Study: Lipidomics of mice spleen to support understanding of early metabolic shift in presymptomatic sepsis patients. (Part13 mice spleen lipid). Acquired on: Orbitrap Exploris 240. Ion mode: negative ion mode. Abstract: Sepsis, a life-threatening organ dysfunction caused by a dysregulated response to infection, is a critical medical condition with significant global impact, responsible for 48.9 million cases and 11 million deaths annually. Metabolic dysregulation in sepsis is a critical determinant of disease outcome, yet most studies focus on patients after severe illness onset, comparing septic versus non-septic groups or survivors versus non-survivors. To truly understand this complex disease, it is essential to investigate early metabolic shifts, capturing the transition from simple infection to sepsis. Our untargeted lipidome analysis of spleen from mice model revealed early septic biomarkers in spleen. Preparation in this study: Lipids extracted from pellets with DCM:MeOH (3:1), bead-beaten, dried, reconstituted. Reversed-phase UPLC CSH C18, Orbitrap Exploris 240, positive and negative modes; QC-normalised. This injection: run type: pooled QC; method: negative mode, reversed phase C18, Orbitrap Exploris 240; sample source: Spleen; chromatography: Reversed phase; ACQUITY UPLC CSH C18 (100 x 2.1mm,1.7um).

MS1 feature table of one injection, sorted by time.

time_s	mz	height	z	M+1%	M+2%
85	1017.121	7.4e5	-	-	-
85	647.990	6.8e5	1	44	26
85	646.992	6.3e5	-	-	-
85	551.087	5.7e5	1	35	-
85	645.072	5.5e5	-	-	-
85	549.090	4.8e5	1	54	-
85	431.032	4.3e5	-	-	-
85	203.074	4.0e5	-	-	-
85	620.093	3.2e5	-	-	-
85	507.121	2.1e6	1	31	-
85	452.278	1.3e6	1	25	-
85	981.136	1.2e6	-	-	-
85	487.112	1.1e6	-	-	-
85	645.992	8.9e5	-	-	-
85	488.113	6.2e5	-	-	-
85	533.118	5.7e5	-	-	-
85	974.153	5.4e5	1	77	-
85	561.040	5.0e5	-	-	-
85	605.005	4.6e5	-	-	-
85	357.013	4.2e5	-	-	-
85	604.007	3.9e5	-	-	-
85	545.039	3.9e5	1	55	-
85	523.062	3.8e5	1	45	-
85	486.115	3.7e5	-	-	-
85	623.000	3.6e5	-	-	-
85	1439.273	3.1e5	1	140	103
85	201.071	2.9e5	-	-	-
85	541.100	2.8e5	-	-	-
85	635.001	2.8e5	-	-	-
85	633.000	2.5e5	-	-	-
85	572.384	2.5e5	-	-	-
86	445.085	1.8e6	1	36	21
86	497.093	1.5e6	1	43	50
86	627.067	1.4e6	1	47	35
86	203.087	1.2e6	-	-	-
86	419.050	1.2e6	1	31	-
86	491.090	1.1e6	1	41	25
86	599.984	9.6e5	1	49	34
86	526.090	8.6e5	1	39	20
86	377.038	7.7e5	-	-	-
86	656.021	7.3e5	1	61	33
86	983.114	6.6e5	-	-	-
86	591.954	6.6e5	-	-	-
86	544.038	5.5e5	-	-	-
86	593.096	5.2e5	-	-	-
86	608.013	4.3e5	1	56	-
86	950.177	3.7e5	1	45	-
86	534.119	3.4e5	-	-	-
86	562.041	3.0e5	-	-	-
86	551.012	2.6e5	-	-	-
87	1013.127	2.0e6	-	-	-
87	590.041	8.9e5	1	54	46
87	594.014	5.0e5	1	56	-
87	607.006	4.6e5	-	-	-
87	1018.119	3.8e5	-	-	-
87	407.157	3.4e5	-	-	-
87	556.304	5.4e5	-	-	-
87	604.043	3.6e5	-	-	-
87	620.999	3.0e5	-	-	-
87	1438.272	2.8e5	-	-	-
88	1015.125	1.7e6	1	71	-
88	493.069	1.4e6	1	38	19
88	601.009	3.8e5	-	-	-
89	589.979	1.4e6	1	31	-
89	623.955	6.2e5	1	33	43
89	608.988	5.6e5	1	59	58
89	619.017	3.6e5	1	60	-
89	646.072	2.9e5	-	-	-
89	485.338	6.5e5	1	34	-
89	387.097	5.9e5	1	31	-
89	621.957	4.5e5	1	47	-
89	583.985	3.6e5	-	-	-
90	678.978	1.3e6	1	25	-
90	478.294	9.1e5	1	26	-
90	677.981	2.7e5	-	-	-
90	524.299	2.6e5	-	-	-
91	433.103	1.3e6	1	35	20
91	299.026	5.3e5	-	-	-
91	426.103	4.3e5	1	22	49
91	462.080	3.3e5	-	-	-
91	592.987	2.5e5	1	59	-
91	666.005	2.5e5	1	50	-
92	563.033	2.1e6	1	44	29
92	637.052	1.7e6	1	49	27
92	549.070	9.6e5	1	38	18
92	581.958	8.9e5	1	38	58
92	655.977	5.2e5	1	53	70
92	645.948	3.9e5	1	46	74
93	609.059	1.5e6	1	46	36
93	627.982	8.2e5	1	46	61
93	654.087	4.9e5	-	-	-
93	571.929	4.7e5	1	44	83
93	575.070	5.6e5	1	57	-
93	638.011	2.6e5	1	50	43
94	493.069	1.9e6	1	42	24
94	521.082	1.3e6	1	52	27
94	1054.125	3.1e5	1	99	95
95	449.043	1.8e6	1	37	23
95	609.035	1.5e6	1	45	23
95	663.958	1.3e6	1	41	96
